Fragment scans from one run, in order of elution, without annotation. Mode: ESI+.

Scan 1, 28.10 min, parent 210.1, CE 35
m/e Abundance
164.0 0.67
192.0 1.00

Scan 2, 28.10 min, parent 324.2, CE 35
m/e Abundance
268.1 1.00

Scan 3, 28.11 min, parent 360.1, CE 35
m/e Abundance
121.9 0.39
139.0 0.06
179.1 0.06
180.9 0.47
221.1 0.34
238.9 1.00
342.2 0.12
343.1 0.20

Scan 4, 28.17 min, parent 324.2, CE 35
m/e Abundance
268.1 1.00

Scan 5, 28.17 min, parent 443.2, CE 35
m/e Abundance
280.3 0.05
281.2 0.09
353.8 0.05
362.9 0.07
389.1 0.06
407.1 0.44
415.4 0.04
425.2 1.00
434.5 0.06

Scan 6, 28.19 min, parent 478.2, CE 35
m/e Abundance
285.8 0.12
316.0 0.07
415.1 0.06
433.0 1.00
464.8 0.05

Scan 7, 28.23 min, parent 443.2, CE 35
m/e Abundance
281.2 0.28
326.1 0.08
374.6 0.08
388.8 0.08
397.6 0.11
402.1 0.06
407.1 0.39
425.1 1.00
434.5 0.09

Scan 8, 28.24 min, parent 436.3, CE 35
m/e Abundance
382.9 0.09
391.1 1.00
418.1 0.08

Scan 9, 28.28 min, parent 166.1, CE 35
m/e Abundance
119.9 1.00
148.9 0.05

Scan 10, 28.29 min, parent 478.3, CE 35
m/e Abundance
285.8 0.07
433.0 1.00
460.3 0.08
466.3 0.05

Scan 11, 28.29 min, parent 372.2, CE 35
m/e Abundance
162.9 0.07
164.0 0.11
210.1 1.00
222.8 0.23
258.8 0.18
276.7 0.08
295.0 0.63
327.1 0.07
354.2 0.20
354.9 0.17

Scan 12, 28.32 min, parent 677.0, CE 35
m/e Abundance
413.4 0.13
457.1 0.30
504.6 0.12
519.2 0.11
530.1 0.37
577.1 0.12
588.3 0.19
595.6 0.13
658.4 1.00
659.6 0.16

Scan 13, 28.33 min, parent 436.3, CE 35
m/e Abundance
390.9 1.00
418.2 0.05
427.2 0.04

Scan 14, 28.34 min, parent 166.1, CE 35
m/e Abundance
119.9 1.00
148.9 0.05

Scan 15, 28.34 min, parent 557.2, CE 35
m/e Abundance
164.0 0.12
192.0 0.15
210.0 1.00
330.1 0.13
539.0 0.26

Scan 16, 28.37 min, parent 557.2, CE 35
m/e Abundance
164.0 0.13
192.0 0.19
210.0 1.00
329.5 0.05
330.1 0.10
538.4 0.06
539.1 0.16

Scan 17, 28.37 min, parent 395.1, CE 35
m/e Abundance
263.1 0.09
331.0 0.05
349.3 0.05
359.1 0.09
376.9 1.00

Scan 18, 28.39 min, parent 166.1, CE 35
m/e Abundance
119.9 1.00
149.0 0.05

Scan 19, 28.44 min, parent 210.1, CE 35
m/e Abundance
163.9 0.68
191.9 1.00

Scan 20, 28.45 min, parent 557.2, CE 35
m/e Abundance
164.1 0.10
192.0 0.20
210.0 1.00
330.0 0.14
539.1 0.24

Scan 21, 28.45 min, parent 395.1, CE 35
m/e Abundance
233.1 0.11
263.2 0.06
331.0 0.04
349.2 0.07
350.0 0.06
359.0 0.16
376.8 1.00
382.6 0.07
386.2 0.06

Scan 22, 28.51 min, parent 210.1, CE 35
m/e Abundance
164.0 0.67
192.0 1.00

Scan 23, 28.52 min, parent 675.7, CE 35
m/e Abundance
245.2 0.35
308.2 0.34
430.1 0.26
509.9 0.18
511.4 0.15
549.7 0.21
630.6 0.24
636.2 0.31
657.1 1.00
658.3 0.75

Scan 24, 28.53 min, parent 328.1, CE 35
m/e Abundance
310.1 1.00

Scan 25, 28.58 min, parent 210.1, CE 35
m/e Abundance
164.0 0.72
192.0 1.00

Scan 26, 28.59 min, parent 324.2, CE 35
m/e Abundance
268.1 1.00

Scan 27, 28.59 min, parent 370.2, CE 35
m/e Abundance
238.1 1.00

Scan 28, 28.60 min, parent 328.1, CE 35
m/e Abundance
310.1 1.00

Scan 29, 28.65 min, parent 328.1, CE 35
m/e Abundance
310.1 1.00

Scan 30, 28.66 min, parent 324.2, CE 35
m/e Abundance
268.1 1.00

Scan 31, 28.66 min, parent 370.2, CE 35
m/e Abundance
238.1 1.00
352.2 0.04

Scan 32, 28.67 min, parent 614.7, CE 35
m/e Abundance
434.1 0.52
452.0 0.43
478.2 0.37
485.6 0.34
567.2 0.37
588.2 0.33
589.1 0.89
593.3 0.27
596.1 1.00
605.8 0.29

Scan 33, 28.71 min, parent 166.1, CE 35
m/e Abundance
119.9 1.00
148.9 0.05

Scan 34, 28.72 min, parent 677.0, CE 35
m/e Abundance
375.5 0.46
544.0 0.78
572.5 0.56
575.4 0.50
608.0 0.95
631.2 0.43
640.6 0.51
645.2 1.00
646.7 0.63
658.9 0.81

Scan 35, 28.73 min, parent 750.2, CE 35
m/e Abundance
276.1 0.49
524.8 1.00
584.5 0.79
585.5 0.57
618.2 0.80
623.1 0.51
652.4 0.45
700.3 0.95
704.0 0.56
705.9 0.70

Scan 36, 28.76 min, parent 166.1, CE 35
m/e Abundance
119.9 1.00
148.9 0.05

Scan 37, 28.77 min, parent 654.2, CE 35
m/e Abundance
309.0 0.36
363.0 0.26
417.2 0.27
445.9 1.00
492.2 0.25
543.4 0.74
555.9 0.41
582.3 0.47
612.8 0.85
635.8 0.50

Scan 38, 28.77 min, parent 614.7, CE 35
m/e Abundance
355.0 0.25
356.2 0.31
386.7 0.41
400.1 0.38
448.9 0.31
455.2 0.44
500.7 0.51
579.0 0.42
596.1 1.00
598.2 0.39

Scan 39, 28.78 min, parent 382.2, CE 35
m/e Abundance
220.1 1.00

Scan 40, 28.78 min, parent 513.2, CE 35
m/e Abundance
166.0 1.00
249.3 0.04
330.2 0.05
351.3 0.24
451.3 0.08
476.6 0.19
495.1 0.16
496.2 0.04

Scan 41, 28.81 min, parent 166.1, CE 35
m/e Abundance
119.9 1.00
149.0 0.05

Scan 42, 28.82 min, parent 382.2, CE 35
m/e Abundance
220.0 1.00

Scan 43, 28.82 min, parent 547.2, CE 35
m/e Abundance
220.0 0.52
381.9 1.00
529.3 0.08
537.8 0.05

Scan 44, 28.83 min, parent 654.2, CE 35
m/e Abundance
282.1 0.19
463.1 0.23
470.6 0.42
492.4 0.23
507.0 0.28
557.2 0.37
594.3 0.21
618.2 0.48
627.7 1.00
635.8 0.20

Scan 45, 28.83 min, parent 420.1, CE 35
m/e Abundance
166.0 1.00
258.0 0.08
287.2 0.13
291.7 0.09
303.0 0.14
332.2 0.08
391.9 0.13
402.2 0.12
403.2 0.09
410.7 0.06

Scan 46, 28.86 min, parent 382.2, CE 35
m/e Abundance
220.0 1.00

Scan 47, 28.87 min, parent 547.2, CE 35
m/e Abundance
220.0 0.54
381.5 0.10
382.1 1.00

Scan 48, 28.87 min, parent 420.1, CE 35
m/e Abundance
119.9 0.13
166.0 1.00
258.1 0.05
287.2 0.09
303.1 0.30
322.0 0.05
376.2 0.06
392.1 0.20
402.1 0.07
403.2 0.05

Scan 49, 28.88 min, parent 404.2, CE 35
m/e Abundance
224.1 0.08
242.0 0.44
287.1 1.00
288.2 0.06
332.2 0.07
333.1 0.78
334.2 0.06

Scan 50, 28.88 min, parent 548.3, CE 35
m/e Abundance
220.0 0.46
221.1 0.37
309.4 0.09
381.9 0.70
383.0 1.00
417.9 0.05
484.4 0.10
520.5 0.04
529.6 0.08

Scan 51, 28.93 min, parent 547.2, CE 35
m/e Abundance
220.0 0.54
381.4 0.08
382.0 1.00

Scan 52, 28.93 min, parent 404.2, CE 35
m/e Abundance
224.1 0.09
242.0 0.47
287.1 1.00
288.1 0.07
332.3 0.08
333.1 0.96
334.2 0.05

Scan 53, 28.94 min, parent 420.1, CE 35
m/e Abundance
119.9 0.05
166.0 1.00
257.9 0.10
273.2 0.06
303.1 0.40
378.4 0.07
392.2 0.48
397.3 0.05
401.2 0.12
402.2 0.11

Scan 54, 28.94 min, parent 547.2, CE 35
m/e Abundance
166.0 0.04
220.0 0.59
221.1 0.22
309.4 0.15
381.9 0.74
382.9 1.00
530.4 0.12
538.6 0.05

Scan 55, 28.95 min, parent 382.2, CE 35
m/e Abundance
220.0 0.65
221.0 1.00

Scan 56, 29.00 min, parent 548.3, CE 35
m/e Abundance
166.1 0.06
203.1 0.06
220.0 0.63
221.1 0.50
309.6 0.05
382.0 1.00
382.9 0.94
383.6 0.06
510.3 0.09
531.4 0.08

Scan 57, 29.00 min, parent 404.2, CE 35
m/e Abundance
224.1 0.08
242.0 0.38
287.2 1.00
288.2 0.05
332.2 0.05
333.1 0.73

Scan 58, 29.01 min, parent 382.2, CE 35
m/e Abundance
202.3 0.04
220.0 0.61
221.1 1.00

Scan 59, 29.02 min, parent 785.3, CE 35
m/e Abundance
255.1 0.21
404.3 0.58
461.3 0.69
463.1 0.59
562.1 0.22
599.1 0.22
721.2 0.40
735.8 1.00
739.0 0.54
767.2 0.61

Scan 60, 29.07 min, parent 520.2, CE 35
m/e Abundance
166.0 1.00
355.2 0.12
373.1 0.06
474.2 0.06

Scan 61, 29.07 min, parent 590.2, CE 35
m/e Abundance
166.0 0.20
241.1 0.04
258.9 0.12
263.0 0.11
292.8 1.00
295.0 0.16
298.0 0.20
457.9 0.08
507.8 0.04

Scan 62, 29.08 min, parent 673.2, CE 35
m/e Abundance
489.9 0.71
508.2 0.74
510.8 0.44
513.6 0.49
527.5 0.46
558.2 0.60
581.0 0.48
591.8 1.00
638.2 0.45
654.9 0.97

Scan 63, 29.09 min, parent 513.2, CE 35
m/e Abundance
166.0 1.00
348.2 0.06
351.1 0.08
495.1 0.09

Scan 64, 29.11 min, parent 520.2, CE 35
m/e Abundance
166.0 1.00
355.1 0.17
373.0 0.05
474.2 0.08

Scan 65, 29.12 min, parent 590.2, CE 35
m/e Abundance
166.1 0.25
227.0 0.08
276.8 0.08
292.3 0.07
292.9 1.00
294.8 0.17
298.0 0.16
424.5 0.07
425.3 0.09
458.0 0.08

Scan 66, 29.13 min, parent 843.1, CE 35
m/e Abundance
488.0 0.18
639.6 0.20
642.2 0.18
660.1 0.31
678.1 1.00
710.6 0.41
752.8 0.22
783.1 0.26
790.9 0.24
812.8 0.29

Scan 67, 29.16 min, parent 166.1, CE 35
m/e Abundance
119.9 1.00

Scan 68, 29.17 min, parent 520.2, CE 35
m/e Abundance
165.9 1.00
355.2 0.15
373.1 0.05
474.1 0.07

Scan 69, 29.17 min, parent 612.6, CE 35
m/e Abundance
355.3 0.22
420.1 0.76
421.1 0.31
447.1 1.00
448.2 0.24
484.2 0.92
491.6 0.42
530.0 0.34
594.4 0.22
595.0 0.23

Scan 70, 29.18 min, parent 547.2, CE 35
m/e Abundance
175.0 0.11
220.0 0.38
221.0 0.26
222.1 0.13
294.0 0.24
340.0 0.64
382.0 0.23
383.1 0.35
384.1 1.00
385.2 0.09

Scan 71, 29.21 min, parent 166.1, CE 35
m/e Abundance
119.9 1.00
149.0 0.05

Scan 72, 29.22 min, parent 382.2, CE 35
m/e Abundance
220.0 1.00

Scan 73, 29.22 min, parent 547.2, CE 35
m/e Abundance
175.0 0.05
219.9 0.34
221.2 0.26
222.1 0.14
294.2 0.22
340.0 0.64
382.0 0.29
383.0 0.40
384.1 1.00
530.9 0.04

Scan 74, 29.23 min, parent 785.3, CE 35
m/e Abundance
404.1 1.00
596.8 0.13
620.2 0.14
623.1 0.18
692.0 0.18
721.0 0.14
726.2 0.12
739.3 0.22
742.5 0.22
776.8 0.13

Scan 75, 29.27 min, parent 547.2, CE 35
m/e Abundance
220.0 0.56
381.9 1.00

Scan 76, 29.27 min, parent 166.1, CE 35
m/e Abundance
119.9 1.00
148.9 0.05

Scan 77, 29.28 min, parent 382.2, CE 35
m/e Abundance
220.0 1.00

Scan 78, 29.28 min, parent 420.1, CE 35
m/e Abundance
166.0 0.10
258.1 0.17
275.1 0.06
287.1 0.08
303.1 1.00
376.1 0.06
391.5 0.07
392.2 0.96
395.3 0.08
402.3 0.08

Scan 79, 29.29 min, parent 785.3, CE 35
m/e Abundance
309.2 0.32
404.2 1.00
496.2 0.37
564.5 0.45
618.1 0.45
620.4 0.66
680.3 0.98
695.4 0.35
701.1 0.39
764.9 0.44

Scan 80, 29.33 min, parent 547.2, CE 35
m/e Abundance
220.0 0.57
381.9 1.00

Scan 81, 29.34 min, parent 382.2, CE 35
m/e Abundance
220.0 1.00

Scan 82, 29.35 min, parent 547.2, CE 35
m/e Abundance
220.0 0.72
221.1 0.28
309.4 0.05
382.0 0.79
383.0 1.00
520.3 0.04
530.0 0.05
539.0 0.05

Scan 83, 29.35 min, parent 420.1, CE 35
m/e Abundance
165.9 0.18
257.0 0.17
258.1 0.23
287.1 0.46
303.0 0.81
375.2 0.44
384.3 0.31
392.2 1.00
402.2 0.25
404.3 0.33

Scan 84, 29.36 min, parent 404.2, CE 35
m/e Abundance
224.0 0.07
242.0 0.40
287.1 1.00
288.2 0.06
332.2 0.07
333.1 0.79
334.1 0.07

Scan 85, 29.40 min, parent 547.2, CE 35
m/e Abundance
165.8 0.05
220.1 0.46
381.9 1.00

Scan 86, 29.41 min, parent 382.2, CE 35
m/e Abundance
222.0 1.00
252.0 0.35

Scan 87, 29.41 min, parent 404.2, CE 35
m/e Abundance
224.1 0.10
242.0 0.45
287.1 1.00
288.1 0.05
332.4 0.08
333.2 0.78
334.2 0.06

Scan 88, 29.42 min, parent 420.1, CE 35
m/e Abundance
146.9 0.26
258.0 0.39
287.1 0.88
288.1 0.27
303.0 1.00
369.4 0.30
389.1 0.33
392.0 0.92
401.4 0.54
402.3 0.45

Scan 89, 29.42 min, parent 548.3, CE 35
m/e Abundance
185.2 0.05
220.0 0.35
221.1 0.24
224.0 0.04
309.3 0.10
365.0 0.05
382.0 0.43
383.0 1.00
386.1 0.07
529.3 0.10

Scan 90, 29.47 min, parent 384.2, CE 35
m/e Abundance
222.1 0.89
252.1 1.00

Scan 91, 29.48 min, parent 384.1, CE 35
m/e Abundance
222.1 0.88
252.0 1.00

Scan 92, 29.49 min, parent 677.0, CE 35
m/e Abundance
224.1 0.36
419.1 0.89
455.0 0.74
493.5 0.65
544.1 0.43
587.2 0.51
595.5 0.65
612.9 0.52
627.7 1.00
649.4 0.40

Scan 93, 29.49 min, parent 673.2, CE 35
m/e Abundance
193.1 0.78
265.1 0.52
508.4 0.52
512.4 0.23
547.4 0.25
609.4 0.76
626.7 0.24
636.7 0.45
651.1 0.68
655.1 1.00

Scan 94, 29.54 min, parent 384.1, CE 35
m/e Abundance
222.1 0.29
252.0 1.00

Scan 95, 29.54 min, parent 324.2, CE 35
m/e Abundance
268.1 1.00

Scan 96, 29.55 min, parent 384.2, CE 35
m/e Abundance
222.1 0.24
252.1 1.00

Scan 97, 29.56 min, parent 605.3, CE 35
m/e Abundance
233.0 0.17
275.1 0.06
330.2 0.08
395.2 1.00
443.3 0.90
485.4 0.12
492.3 0.14
569.5 0.05
584.8 0.05
587.4 0.15

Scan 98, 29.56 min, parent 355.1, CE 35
m/e Abundance
164.0 0.05
181.9 0.38
319.1 0.06
337.0 1.00
338.2 0.05

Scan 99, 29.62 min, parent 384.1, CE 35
m/e Abundance
222.1 0.09
252.0 1.00

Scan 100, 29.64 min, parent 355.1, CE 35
m/e Abundance
164.0 0.06
182.0 0.38
319.1 0.05
337.0 1.00
338.2 0.05

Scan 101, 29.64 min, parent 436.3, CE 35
m/e Abundance
391.0 1.00

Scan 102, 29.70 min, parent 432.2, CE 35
m/e Abundance
314.5 0.69
343.5 0.45
387.3 0.50
394.9 0.39
402.3 0.35
403.6 0.35
404.7 0.45
413.3 0.76
414.3 1.00
422.8 0.44

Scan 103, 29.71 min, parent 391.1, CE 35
m/e Abundance
148.9 0.43
166.9 0.09
260.3 0.06
279.0 0.15
299.0 0.22
327.0 1.00
345.1 0.08
354.5 0.05
355.2 0.07
373.1 0.21

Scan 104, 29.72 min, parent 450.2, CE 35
m/e Abundance
231.1 0.25
288.1 0.20
319.7 0.30
367.3 0.32
401.8 0.45
404.4 0.35
428.0 0.21
431.3 0.25
432.2 1.00
441.9 0.53

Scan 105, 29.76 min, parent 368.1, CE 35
m/e Abundance
205.9 1.00

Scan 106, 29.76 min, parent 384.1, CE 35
m/e Abundance
252.0 0.44
253.0 1.00

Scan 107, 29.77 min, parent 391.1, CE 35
m/e Abundance
148.9 1.00
167.0 0.18
278.9 0.22
299.0 0.29
309.0 0.08
310.9 0.07
326.4 0.07
327.0 0.95
354.9 0.08
373.0 0.41

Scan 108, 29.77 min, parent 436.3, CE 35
m/e Abundance
391.0 1.00
418.9 0.07

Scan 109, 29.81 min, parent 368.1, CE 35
m/e Abundance
206.0 1.00

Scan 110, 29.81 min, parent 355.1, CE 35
m/e Abundance
182.0 0.44
319.1 0.05
337.1 1.00

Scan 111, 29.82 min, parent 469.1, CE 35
m/e Abundance
301.3 0.18
307.1 1.00
349.2 0.53
373.0 0.82
373.6 0.20
406.2 0.21
421.3 0.24
451.1 0.57
452.3 0.26
460.0 0.35

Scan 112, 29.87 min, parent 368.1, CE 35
m/e Abundance
206.0 1.00

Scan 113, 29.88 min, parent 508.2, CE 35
m/e Abundance
166.4 0.14
275.1 0.27
293.1 0.23
311.0 1.00
346.0 0.19
454.2 0.14
455.1 0.11
472.0 0.33
473.0 0.49
490.2 0.61

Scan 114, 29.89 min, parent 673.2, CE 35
m/e Abundance
286.9 0.51
300.0 0.30
373.3 1.00
446.2 0.67
558.3 0.81
559.9 0.58
654.4 0.95
656.2 0.55
661.7 0.49
663.7 0.94

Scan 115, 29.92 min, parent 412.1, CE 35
m/e Abundance
136.0 1.00
394.1 0.05

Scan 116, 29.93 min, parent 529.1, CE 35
m/e Abundance
367.2 0.34
383.7 0.72
413.3 1.00
414.3 0.81
475.5 0.47
485.1 0.56
490.6 0.45
493.0 0.69
511.0 0.35
518.1 0.58

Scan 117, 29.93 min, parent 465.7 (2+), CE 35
m/e Abundance
343.4 0.12
352.0 0.46
391.4 0.10
409.4 1.00
429.1 0.11
447.9 0.13
457.1 0.36
502.3 0.12
799.3 0.10
817.5 0.10

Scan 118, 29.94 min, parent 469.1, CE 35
m/e Abundance
139.8 0.21
307.0 1.00
327.2 0.18
331.1 0.20
337.3 0.61
348.9 0.37
373.2 0.25
404.2 0.23
415.1 0.23
460.7 0.90

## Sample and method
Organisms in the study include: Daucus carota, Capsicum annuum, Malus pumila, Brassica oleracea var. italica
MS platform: LTQ-FT (Thermo Fisher Scientific)
Run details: organism: Cucurbita maxima; tissue: fruit; isolate: KDRI2022_SE62_KP014
Dataset: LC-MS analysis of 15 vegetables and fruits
